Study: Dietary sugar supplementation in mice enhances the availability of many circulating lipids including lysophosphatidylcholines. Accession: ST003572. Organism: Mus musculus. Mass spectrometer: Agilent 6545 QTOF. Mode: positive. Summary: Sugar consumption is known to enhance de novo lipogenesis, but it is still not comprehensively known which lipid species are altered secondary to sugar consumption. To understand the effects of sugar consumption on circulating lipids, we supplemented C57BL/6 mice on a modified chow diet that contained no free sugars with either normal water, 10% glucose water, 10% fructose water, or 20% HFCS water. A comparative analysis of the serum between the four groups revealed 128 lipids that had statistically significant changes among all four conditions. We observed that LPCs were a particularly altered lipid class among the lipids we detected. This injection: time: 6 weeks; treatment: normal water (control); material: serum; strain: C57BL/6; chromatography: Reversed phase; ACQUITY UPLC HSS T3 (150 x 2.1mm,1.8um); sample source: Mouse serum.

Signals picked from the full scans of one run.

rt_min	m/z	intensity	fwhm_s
23.77	836.7	4.9e2	3
23.77	1378.4	3.2e2	3
23.79	700.6	4.4e2	10
23.79	936.9	4.0e2	3
23.79	1098.9	2.6e2	5
23.79	956.9	1.1e3	3
23.79	964.7	7.0e2	10
23.79	938.8	5.8e2	14
23.79	478.4	3.7e2	9
23.80	921.7	6.4e2	8
23.80	908.7	2.6e2	6
23.81	283.3	8.4e2	2
23.81	941.8	3.3e2	8
23.82	811.8	7.6e2	5
23.82	975.8	4.1e2	3
23.82	936.6	3.8e2	7
23.82	991.7	3.4e2	3
23.83	955.8	1.6e3	4
23.83	929.8	1.0e3	5
23.83	1034.9	9.8e2	5
23.83	981.8	3.9e2	5
23.83	1046.9	6.3e2	7
23.83	881.8	4.2e2	4
23.84	906.9	1.4e3	6
23.84	810.8	1.1e3	5
23.84	503.4	3.8e2	4
23.85	1002.8	4.9e2	5
23.85	841.7	4.0e2	3
23.85	529.4	3.5e2	6
23.86	211.2	3.2e2	3
23.86	672.4	3.1e2	14
23.88	440.4	3.9e2	42
23.88	867.7	1.4e3	6
23.88	381.4	7.5e2	7
23.89	893.8	1.8e3	3
23.89	662.6	7.2e2	4
23.89	515.4	6.4e2	10
23.89	731.6	4.3e2	2
23.90	1023.9	1.1e3	6
23.90	284.3	3.3e2	15
23.91	940.8	3.8e2	7
23.92	941.8	3.8e2	3
23.92	1048.9	3.5e2	5
23.93	1022.9	1.8e3	9
23.93	709.5	1.6e3	4
23.93	1036.9	7.4e2	5
23.93	1425.4	5.7e2	4
23.93	1024.9	5.6e2	5
23.93	778.5	3.8e2	2
23.93	1364.1	1.1e3	4
23.93	151.1	5.5e2	6
23.93	1039.9	5.3e2	3
23.94	303.2	1.1e3	5
23.94	487.4	4.2e2	10
23.94	211.2	3.3e2	4
23.94	758.7	3.1e2	2
23.95	386.4	7.8e2	11
23.95	244.2	4.8e2	3
23.96	949.9	1.5e3	2
23.97	692.6	9.7e2	5
23.98	880.8	1.2e3	2
23.98	923.9	9.2e2	3
23.98	858.8	7.0e2	6
23.98	964.8	3.4e2	5
23.98	908.8	1.4e3	1
23.98	897.7	1.0e3	4
23.98	829.7	4.8e2	4
23.99	918.8	7.4e2	5
23.99	551.5	6.5e2	4
23.99	966.7	3.9e2	3
24.00	663.5	3.4e2	4
24.01	603.5	1.5e3	5
24.01	910.8	3.3e2	5
24.01	836.6	2.6e2	3
24.02	151.1	9.1e2	2
24.02	917.8	5.6e2	5
24.02	976.9	4.5e2	9
24.02	722.5	2.9e2	5
24.03	989.9	7.8e2	7
24.03	438.4	2.6e2	5
24.03	958.9	1.1e3	6
24.03	255.2	5.5e2	7
24.04	189.2	1.6e3	6
24.04	162.1	1.3e3	7
24.04	191.2	4.9e2	3
24.04	737.6	3.6e2	5
24.05	287.3	1.6e3	7
24.05	193.2	1.5e3	5
24.05	273.3	1.3e3	7
24.05	261.3	1.1e3	7
24.05	313.3	9.8e2	5
24.05	329.2	9.1e2	6
24.05	1499.4	6.8e2	4
24.05	285.3	5.6e2	7
24.05	299.3	4.8e2	11
24.05	770.7	4.5e2	5
24.05	1498.4	4.2e2	3
24.05	605.5	2.7e2	2
24.06	217.2	1.6e3	6
24.06	233.2	1.5e3	7
